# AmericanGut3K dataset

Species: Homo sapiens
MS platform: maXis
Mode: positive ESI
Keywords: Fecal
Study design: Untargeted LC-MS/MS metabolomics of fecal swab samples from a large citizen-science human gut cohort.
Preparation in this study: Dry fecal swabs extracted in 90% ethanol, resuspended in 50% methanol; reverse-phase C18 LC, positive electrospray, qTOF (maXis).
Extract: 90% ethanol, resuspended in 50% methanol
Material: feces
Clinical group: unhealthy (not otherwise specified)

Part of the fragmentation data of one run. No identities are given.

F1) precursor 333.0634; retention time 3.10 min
m/z 167.001 intensiteit 6
m/z 168.069 intensiteit 6
m/z 205.034 intensiteit 4
m/z 259.027 intensiteit 41
m/z 261.025 intensiteit 11
m/z 276.027 intensiteit 5
m/z 291.054 intensiteit 90
m/z 292.056 intensiteit 14
m/z 293.051 intensiteit 16
m/z 333.064 intensiteit 100

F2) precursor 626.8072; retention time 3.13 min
m/z 132.067 intensiteit 12
m/z 171.076 intensiteit 19
m/z 245.114 intensiteit 47
m/z 286.141 intensiteit 10
m/z 302.133 intensiteit 45
m/z 571.274 intensiteit 18
m/z 623.031 intensiteit 78
m/z 624.031 intensiteit 100
m/z 625.038 intensiteit 17
m/z 626.805 intensiteit 17

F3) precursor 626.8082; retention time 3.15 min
m/z 171.078 intensiteit 15
m/z 183.149 intensiteit 13
m/z 245.112 intensiteit 22
m/z 302.133 intensiteit 26
m/z 315.159 intensiteit 22
m/z 315.660 intensiteit 17
m/z 541.007 intensiteit 15
m/z 559.020 intensiteit 11
m/z 623.033 intensiteit 100
m/z 624.035 intensiteit 91

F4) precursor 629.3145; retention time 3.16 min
m/z 245.114 intensiteit 2
m/z 249.046 intensiteit 1
m/z 315.154 intensiteit 4
m/z 315.657 intensiteit 2
m/z 316.150 intensiteit 1
m/z 323.165 intensiteit 1
m/z 525.102 intensiteit 1
m/z 627.288 intensiteit 1
m/z 627.320 intensiteit 1
m/z 629.315 intensiteit 100

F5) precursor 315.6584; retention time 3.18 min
m/z 89.059 intensiteit 10
m/z 145.018 intensiteit 8
m/z 189.043 intensiteit 6
m/z 207.053 intensiteit 10
m/z 233.069 intensiteit 11
m/z 251.080 intensiteit 14
m/z 271.132 intensiteit 11
m/z 277.097 intensiteit 17
m/z 293.143 intensiteit 20
m/z 315.658 intensiteit 100

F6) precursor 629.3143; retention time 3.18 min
m/z 315.160 intensiteit 3
m/z 569.317 intensiteit 10
m/z 570.320 intensiteit 3
m/z 627.320 intensiteit 77
m/z 629.315 intensiteit 100

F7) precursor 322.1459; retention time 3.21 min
m/z 145.017 intensiteit 7
m/z 147.034 intensiteit 15
m/z 160.044 intensiteit 9
m/z 168.052 intensiteit 9
m/z 183.076 intensiteit 8
m/z 189.056 intensiteit 6
m/z 205.091 intensiteit 12
m/z 226.088 intensiteit 10
m/z 227.112 intensiteit 10
m/z 322.146 intensiteit 100

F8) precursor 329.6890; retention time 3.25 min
m/z 89.060 intensiteit 100
m/z 133.085 intensiteit 51
m/z 144.077 intensiteit 60
m/z 166.090 intensiteit 62
m/z 177.112 intensiteit 26
m/z 188.105 intensiteit 32
m/z 189.091 intensiteit 7
m/z 207.100 intensiteit 14
m/z 210.117 intensiteit 12
m/z 221.139 intensiteit 13

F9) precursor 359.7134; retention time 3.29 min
m/z 89.060 intensiteit 100
m/z 133.085 intensiteit 72
m/z 144.077 intensiteit 49
m/z 166.091 intensiteit 62
m/z 177.113 intensiteit 27
m/z 188.104 intensiteit 50
m/z 210.117 intensiteit 36
m/z 232.130 intensiteit 20
m/z 337.170 intensiteit 21
m/z 351.202 intensiteit 42

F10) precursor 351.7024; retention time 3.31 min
m/z 89.060 intensiteit 100
m/z 133.085 intensiteit 57
m/z 144.077 intensiteit 63
m/z 166.090 intensiteit 50
m/z 177.111 intensiteit 27
m/z 188.103 intensiteit 33
m/z 210.117 intensiteit 15
m/z 221.138 intensiteit 11
m/z 232.129 intensiteit 8
m/z 351.699 intensiteit 5

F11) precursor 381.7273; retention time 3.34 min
m/z 89.060 intensiteit 100
m/z 133.085 intensiteit 77
m/z 144.077 intensiteit 33
m/z 166.090 intensiteit 49
m/z 177.113 intensiteit 33
m/z 188.104 intensiteit 39
m/z 210.117 intensiteit 27
m/z 232.129 intensiteit 21
m/z 373.213 intensiteit 48
m/z 373.718 intensiteit 14

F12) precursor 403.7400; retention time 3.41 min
m/z 89.060 intensiteit 100
m/z 133.085 intensiteit 80
m/z 144.077 intensiteit 45
m/z 166.090 intensiteit 53
m/z 177.112 intensiteit 44
m/z 188.103 intensiteit 49
m/z 210.117 intensiteit 38
m/z 232.130 intensiteit 25
m/z 384.237 intensiteit 25
m/z 395.229 intensiteit 67

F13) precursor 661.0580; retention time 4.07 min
m/z 87.042 intensiteit 16
m/z 89.060 intensiteit 70
m/z 131.068 intensiteit 10
m/z 133.086 intensiteit 100
m/z 134.089 intensiteit 11
m/z 175.098 intensiteit 8
m/z 177.112 intensiteit 56
m/z 221.138 intensiteit 26
m/z 309.195 intensiteit 8
m/z 657.364 intensiteit 9

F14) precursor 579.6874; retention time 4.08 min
m/z 80.055 intensiteit 21
m/z 89.059 intensiteit 95
m/z 102.068 intensiteit 13
m/z 124.081 intensiteit 37
m/z 133.085 intensiteit 100
m/z 146.093 intensiteit 15
m/z 155.100 intensiteit 32
m/z 177.114 intensiteit 78
m/z 199.125 intensiteit 31
m/z 221.140 intensiteit 19

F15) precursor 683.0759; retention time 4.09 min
m/z 87.043 intensiteit 17
m/z 89.060 intensiteit 51
m/z 102.067 intensiteit 13
m/z 133.085 intensiteit 100
m/z 155.099 intensiteit 16
m/z 177.110 intensiteit 49
m/z 188.102 intensiteit 13
m/z 221.139 intensiteit 20
m/z 675.743 intensiteit 18
m/z 681.423 intensiteit 18

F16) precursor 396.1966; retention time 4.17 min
m/z 95.047 intensiteit 54
m/z 101.107 intensiteit 64
m/z 109.065 intensiteit 52
m/z 119.083 intensiteit 52
m/z 123.078 intensiteit 84
m/z 138.101 intensiteit 55
m/z 147.116 intensiteit 69
m/z 151.075 intensiteit 100
m/z 159.121 intensiteit 60
m/z 299.068 intensiteit 84

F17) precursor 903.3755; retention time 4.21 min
m/z 153.092 intensiteit 19
m/z 340.083 intensiteit 24
m/z 408.144 intensiteit 63
m/z 409.154 intensiteit 30
m/z 678.295 intensiteit 57
m/z 679.298 intensiteit 18
m/z 695.328 intensiteit 19
m/z 886.348 intensiteit 38
m/z 887.353 intensiteit 37
m/z 903.375 intensiteit 100

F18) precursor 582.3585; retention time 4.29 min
m/z 80.055 intensiteit 23
m/z 87.045 intensiteit 22
m/z 89.059 intensiteit 100
m/z 102.068 intensiteit 21
m/z 133.085 intensiteit 97
m/z 146.093 intensiteit 31
m/z 155.099 intensiteit 33
m/z 166.091 intensiteit 22
m/z 177.112 intensiteit 72
m/z 221.139 intensiteit 21

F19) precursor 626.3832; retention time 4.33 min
m/z 89.060 intensiteit 52
m/z 102.068 intensiteit 15
m/z 133.085 intensiteit 72
m/z 146.094 intensiteit 15
m/z 155.100 intensiteit 14
m/z 166.091 intensiteit 21
m/z 177.112 intensiteit 43
m/z 221.136 intensiteit 15
m/z 623.031 intensiteit 100
m/z 624.033 intensiteit 37

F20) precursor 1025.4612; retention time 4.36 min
m/z 310.072 intensiteit 60
m/z 311.079 intensiteit 19
m/z 364.085 intensiteit 12
m/z 432.144 intensiteit 100
m/z 433.149 intensiteit 26
m/z 702.293 intensiteit 22
m/z 734.316 intensiteit 35
m/z 910.351 intensiteit 42
m/z 911.351 intensiteit 23
m/z 1025.452 intensiteit 23

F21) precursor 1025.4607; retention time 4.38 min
m/z 310.070 intensiteit 40
m/z 311.076 intensiteit 17
m/z 364.083 intensiteit 15
m/z 432.144 intensiteit 100
m/z 433.150 intensiteit 36
m/z 702.296 intensiteit 22
m/z 734.316 intensiteit 40
m/z 910.354 intensiteit 36
m/z 911.355 intensiteit 18
m/z 1025.457 intensiteit 18

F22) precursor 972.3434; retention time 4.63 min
m/z 89.060 intensiteit 54
m/z 133.087 intensiteit 100
m/z 177.109 intensiteit 36
m/z 179.106 intensiteit 45
m/z 221.137 intensiteit 42
m/z 355.044 intensiteit 75
m/z 372.067 intensiteit 34
m/z 476.141 intensiteit 35
m/z 494.146 intensiteit 48
m/z 746.284 intensiteit 42

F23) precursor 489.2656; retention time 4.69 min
m/z 102.072 intensiteit 5
m/z 133.089 intensiteit 7
m/z 146.093 intensiteit 5
m/z 261.129 intensiteit 15
m/z 279.235 intensiteit 6
m/z 301.137 intensiteit 4
m/z 315.158 intensiteit 5
m/z 319.136 intensiteit 15
m/z 437.248 intensiteit 4
m/z 489.268 intensiteit 100

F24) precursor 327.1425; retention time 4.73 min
m/z 103.044 intensiteit 3
m/z 115.956 intensiteit 3
m/z 181.079 intensiteit 3
m/z 253.068 intensiteit 6
m/z 281.136 intensiteit 4
m/z 282.133 intensiteit 4
m/z 285.277 intensiteit 2
m/z 319.125 intensiteit 3
m/z 325.267 intensiteit 4
m/z 327.143 intensiteit 100

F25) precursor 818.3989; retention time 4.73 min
m/z 89.060 intensiteit 10
m/z 97.076 intensiteit 11
m/z 111.081 intensiteit 10
m/z 265.165 intensiteit 15
m/z 322.059 intensiteit 10
m/z 398.154 intensiteit 14
m/z 420.142 intensiteit 13
m/z 789.367 intensiteit 16
m/z 790.380 intensiteit 19
m/z 818.396 intensiteit 100

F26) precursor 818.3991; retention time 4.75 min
m/z 133.085 intensiteit 14
m/z 177.114 intensiteit 17
m/z 248.125 intensiteit 8
m/z 322.062 intensiteit 11
m/z 378.224 intensiteit 8
m/z 397.154 intensiteit 13
m/z 420.141 intensiteit 37
m/z 577.379 intensiteit 8
m/z 789.376 intensiteit 11
m/z 818.392 intensiteit 100

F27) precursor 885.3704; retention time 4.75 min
m/z 286.071 intensiteit 27
m/z 287.075 intensiteit 31
m/z 406.141 intensiteit 17
m/z 435.158 intensiteit 17
m/z 514.986 intensiteit 12
m/z 677.311 intensiteit 100
m/z 678.304 intensiteit 23
m/z 708.310 intensiteit 12
m/z 709.334 intensiteit 54
m/z 710.333 intensiteit 29

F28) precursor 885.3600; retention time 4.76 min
m/z 286.071 intensiteit 65
m/z 287.081 intensiteit 15
m/z 376.104 intensiteit 17
m/z 406.147 intensiteit 22
m/z 407.165 intensiteit 17
m/z 677.305 intensiteit 70
m/z 678.319 intensiteit 32
m/z 709.335 intensiteit 32
m/z 710.327 intensiteit 20
m/z 885.363 intensiteit 100

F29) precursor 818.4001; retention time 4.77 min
m/z 89.061 intensiteit 12
m/z 98.083 intensiteit 8
m/z 243.150 intensiteit 8
m/z 420.147 intensiteit 19
m/z 463.167 intensiteit 10
m/z 468.148 intensiteit 12
m/z 576.111 intensiteit 8
m/z 757.437 intensiteit 10
m/z 789.381 intensiteit 16
m/z 818.393 intensiteit 100

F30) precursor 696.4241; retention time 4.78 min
m/z 89.060 intensiteit 14
m/z 124.080 intensiteit 25
m/z 133.084 intensiteit 46
m/z 146.093 intensiteit 15
m/z 177.111 intensiteit 26
m/z 188.102 intensiteit 12
m/z 221.141 intensiteit 22
m/z 525.285 intensiteit 52
m/z 526.296 intensiteit 21
m/z 696.425 intensiteit 100

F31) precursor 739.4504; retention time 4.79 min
m/z 87.046 intensiteit 9
m/z 89.058 intensiteit 22
m/z 113.059 intensiteit 8
m/z 133.085 intensiteit 19
m/z 159.031 intensiteit 7
m/z 177.110 intensiteit 16
m/z 212.137 intensiteit 8
m/z 286.697 intensiteit 7
m/z 569.314 intensiteit 16
m/z 739.446 intensiteit 100

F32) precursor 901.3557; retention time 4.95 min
m/z 299.063 intensiteit 16
m/z 376.109 intensiteit 19
m/z 377.113 intensiteit 40
m/z 403.127 intensiteit 15
m/z 405.143 intensiteit 16
m/z 615.276 intensiteit 14
m/z 657.285 intensiteit 24
m/z 658.289 intensiteit 15
m/z 675.300 intensiteit 15
m/z 901.363 intensiteit 100

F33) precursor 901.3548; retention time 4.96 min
m/z 375.098 intensiteit 12
m/z 376.106 intensiteit 31
m/z 377.116 intensiteit 38
m/z 403.131 intensiteit 8
m/z 404.138 intensiteit 9
m/z 405.150 intensiteit 18
m/z 675.290 intensiteit 18
m/z 726.344 intensiteit 12
m/z 883.353 intensiteit 8
m/z 901.363 intensiteit 100

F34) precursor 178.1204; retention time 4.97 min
m/z 118.076 intensiteit 7
m/z 119.048 intensiteit 28
m/z 132.056 intensiteit 4
m/z 178.122 intensiteit 100

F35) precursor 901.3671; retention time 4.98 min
m/z 375.102 intensiteit 9
m/z 376.101 intensiteit 11
m/z 377.112 intensiteit 25
m/z 405.144 intensiteit 12
m/z 433.146 intensiteit 8
m/z 597.250 intensiteit 9
m/z 657.281 intensiteit 15
m/z 675.290 intensiteit 14
m/z 725.329 intensiteit 10
m/z 901.360 intensiteit 100

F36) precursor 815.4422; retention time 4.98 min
m/z 153.094 intensiteit 10
m/z 165.090 intensiteit 100
m/z 166.104 intensiteit 14
m/z 205.127 intensiteit 11
m/z 301.842 intensiteit 11
m/z 385.081 intensiteit 12
m/z 427.360 intensiteit 15
m/z 445.369 intensiteit 47
m/z 621.424 intensiteit 10
m/z 774.047 intensiteit 10

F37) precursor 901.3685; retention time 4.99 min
m/z 375.095 intensiteit 19
m/z 376.108 intensiteit 16
m/z 377.110 intensiteit 48
m/z 378.123 intensiteit 15
m/z 403.125 intensiteit 12
m/z 405.139 intensiteit 10
m/z 615.264 intensiteit 10
m/z 657.276 intensiteit 11
m/z 675.293 intensiteit 17
m/z 901.359 intensiteit 100

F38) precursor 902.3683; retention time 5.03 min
m/z 363.099 intensiteit 36
m/z 376.103 intensiteit 43
m/z 377.116 intensiteit 48
m/z 403.127 intensiteit 30
m/z 405.146 intensiteit 46
m/z 597.258 intensiteit 28
m/z 657.282 intensiteit 28
m/z 675.288 intensiteit 27
m/z 725.332 intensiteit 54
m/z 902.369 intensiteit 100

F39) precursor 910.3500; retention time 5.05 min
m/z 310.072 intensiteit 46
m/z 364.081 intensiteit 21
m/z 432.144 intensiteit 100
m/z 433.149 intensiteit 24
m/z 702.288 intensiteit 40
m/z 703.295 intensiteit 25
m/z 734.315 intensiteit 86
m/z 735.320 intensiteit 30
m/z 878.318 intensiteit 13
m/z 910.354 intensiteit 16

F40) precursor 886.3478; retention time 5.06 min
m/z 155.070 intensiteit 10
m/z 310.071 intensiteit 100
m/z 311.075 intensiteit 11
m/z 312.067 intensiteit 14
m/z 377.115 intensiteit 16
m/z 441.144 intensiteit 12
m/z 444.177 intensiteit 10
m/z 464.152 intensiteit 8
m/z 795.328 intensiteit 7
m/z 856.344 intensiteit 7

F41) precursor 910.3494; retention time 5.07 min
m/z 310.071 intensiteit 45
m/z 311.076 intensiteit 12
m/z 364.084 intensiteit 25
m/z 432.145 intensiteit 100
m/z 433.150 intensiteit 39
m/z 684.280 intensiteit 11
m/z 702.286 intensiteit 40
m/z 703.296 intensiteit 16
m/z 734.315 intensiteit 56
m/z 735.316 intensiteit 22

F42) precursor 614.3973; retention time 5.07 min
m/z 141.021 intensiteit 22
m/z 190.118 intensiteit 17
m/z 309.186 intensiteit 17
m/z 365.318 intensiteit 47
m/z 383.330 intensiteit 100
m/z 384.329 intensiteit 23
m/z 401.338 intensiteit 70
m/z 402.343 intensiteit 28
m/z 559.367 intensiteit 56
m/z 577.372 intensiteit 37

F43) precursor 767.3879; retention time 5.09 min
m/z 145.102 intensiteit 26
m/z 151.076 intensiteit 29
m/z 191.105 intensiteit 45
m/z 249.153 intensiteit 18
m/z 299.065 intensiteit 29
m/z 385.149 intensiteit 35
m/z 386.141 intensiteit 17
m/z 717.348 intensiteit 31
m/z 735.356 intensiteit 100
m/z 736.361 intensiteit 65

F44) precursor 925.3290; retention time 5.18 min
m/z 324.045 intensiteit 6
m/z 688.272 intensiteit 14
m/z 689.272 intensiteit 6
m/z 716.263 intensiteit 30
m/z 717.270 intensiteit 14
m/z 718.267 intensiteit 6
m/z 748.294 intensiteit 100
m/z 749.298 intensiteit 45
m/z 750.305 intensiteit 9
m/z 925.328 intensiteit 46

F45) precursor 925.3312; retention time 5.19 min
m/z 323.041 intensiteit 8
m/z 324.043 intensiteit 9
m/z 602.239 intensiteit 15
m/z 656.242 intensiteit 10
m/z 688.273 intensiteit 15
m/z 716.266 intensiteit 37
m/z 717.270 intensiteit 18
m/z 748.293 intensiteit 100
m/z 749.297 intensiteit 64
m/z 925.326 intensiteit 42

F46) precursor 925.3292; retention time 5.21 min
m/z 310.071 intensiteit 10
m/z 324.046 intensiteit 9
m/z 656.236 intensiteit 9
m/z 688.272 intensiteit 9
m/z 716.266 intensiteit 41
m/z 717.277 intensiteit 19
m/z 748.294 intensiteit 100
m/z 749.300 intensiteit 41
m/z 750.305 intensiteit 14
m/z 925.328 intensiteit 55

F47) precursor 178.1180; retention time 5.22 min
m/z 91.054 intensiteit 67
m/z 116.004 intensiteit 24
m/z 119.046 intensiteit 100
m/z 125.961 intensiteit 31
m/z 149.010 intensiteit 34
m/z 159.010 intensiteit 30
m/z 159.961 intensiteit 28
m/z 160.990 intensiteit 24
m/z 167.029 intensiteit 46

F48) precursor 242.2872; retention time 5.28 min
m/z 123.114 intensiteit 19
m/z 153.123 intensiteit 11
m/z 162.097 intensiteit 11
m/z 175.038 intensiteit 6
m/z 177.013 intensiteit 6
m/z 177.982 intensiteit 10
m/z 214.031 intensiteit 9
m/z 242.284 intensiteit 100

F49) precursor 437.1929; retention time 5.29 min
m/z 101.058 intensiteit 6
m/z 117.073 intensiteit 8
m/z 179.011 intensiteit 8
m/z 198.988 intensiteit 7
m/z 222.997 intensiteit 6
m/z 387.224 intensiteit 8
m/z 388.171 intensiteit 8
m/z 409.167 intensiteit 10
m/z 430.132 intensiteit 8
m/z 437.197 intensiteit 100

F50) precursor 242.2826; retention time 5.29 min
m/z 77.004 intensiteit 9
m/z 81.069 intensiteit 9
m/z 121.099 intensiteit 6
m/z 123.122 intensiteit 17
m/z 130.162 intensiteit 8
m/z 143.054 intensiteit 5
m/z 146.059 intensiteit 5
m/z 159.058 intensiteit 11
m/z 225.169 intensiteit 5
m/z 242.284 intensiteit 100

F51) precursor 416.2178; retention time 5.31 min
m/z 81.033 intensiteit 4
m/z 107.085 intensiteit 4
m/z 119.086 intensiteit 100
m/z 120.088 intensiteit 11
m/z 135.081 intensiteit 25
m/z 147.066 intensiteit 3
m/z 183.123 intensiteit 3
m/z 358.150 intensiteit 4
m/z 391.144 intensiteit 5
m/z 409.154 intensiteit 3

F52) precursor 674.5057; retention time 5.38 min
m/z 117.092 intensiteit 29
m/z 144.077 intensiteit 16
m/z 175.131 intensiteit 20
m/z 233.168 intensiteit 35
m/z 357.154 intensiteit 24
m/z 412.132 intensiteit 18
m/z 498.349 intensiteit 17
m/z 499.340 intensiteit 23
m/z 657.494 intensiteit 30
m/z 674.508 intensiteit 100

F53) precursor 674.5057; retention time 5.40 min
m/z 117.090 intensiteit 20
m/z 175.136 intensiteit 15
m/z 375.214 intensiteit 11
m/z 482.328 intensiteit 11
m/z 499.336 intensiteit 100
m/z 500.348 intensiteit 17
m/z 629.022 intensiteit 10
m/z 657.470 intensiteit 11
m/z 664.247 intensiteit 10
m/z 674.499 intensiteit 67

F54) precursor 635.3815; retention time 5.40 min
m/z 79.057 intensiteit 9
m/z 89.061 intensiteit 14
m/z 133.089 intensiteit 15
m/z 144.083 intensiteit 11
m/z 165.092 intensiteit 100
m/z 199.148 intensiteit 13
m/z 289.021 intensiteit 9
m/z 441.135 intensiteit 10
m/z 441.343 intensiteit 23
m/z 459.353 intensiteit 16

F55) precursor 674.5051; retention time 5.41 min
m/z 117.092 intensiteit 57
m/z 133.090 intensiteit 17
m/z 165.090 intensiteit 15
m/z 175.135 intensiteit 29
m/z 234.185 intensiteit 15
m/z 460.357 intensiteit 22
m/z 499.332 intensiteit 100
m/z 500.335 intensiteit 20
m/z 507.144 intensiteit 16
m/z 674.497 intensiteit 63

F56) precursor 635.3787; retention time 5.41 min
m/z 81.069 intensiteit 10
m/z 110.107 intensiteit 8
m/z 165.092 intensiteit 100
m/z 166.097 intensiteit 15
m/z 177.085 intensiteit 9
m/z 272.239 intensiteit 8
m/z 441.334 intensiteit 13
m/z 459.342 intensiteit 14
m/z 460.385 intensiteit 10
m/z 633.391 intensiteit 13

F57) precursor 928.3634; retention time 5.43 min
m/z 179.106 intensiteit 3
m/z 240.068 intensiteit 2
m/z 249.102 intensiteit 3
m/z 309.065 intensiteit 4
m/z 310.070 intensiteit 100
m/z 311.077 intensiteit 16
m/z 385.082 intensiteit 3
m/z 486.111 intensiteit 4
m/z 897.341 intensiteit 3
m/z 928.376 intensiteit 9

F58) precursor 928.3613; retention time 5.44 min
m/z 309.059 intensiteit 5
m/z 310.071 intensiteit 100
m/z 311.075 intensiteit 23
m/z 896.332 intensiteit 4
m/z 928.366 intensiteit 13

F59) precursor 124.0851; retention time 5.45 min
m/z 79.052 intensiteit 5
m/z 90.953 intensiteit 6
m/z 111.943 intensiteit 8
m/z 113.960 intensiteit 5
m/z 116.972 intensiteit 4
m/z 124.087 intensiteit 100

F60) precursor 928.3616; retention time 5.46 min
m/z 157.064 intensiteit 2
m/z 292.058 intensiteit 4
m/z 310.070 intensiteit 100
m/z 311.079 intensiteit 15
m/z 486.104 intensiteit 4
m/z 896.337 intensiteit 6
m/z 928.356 intensiteit 19
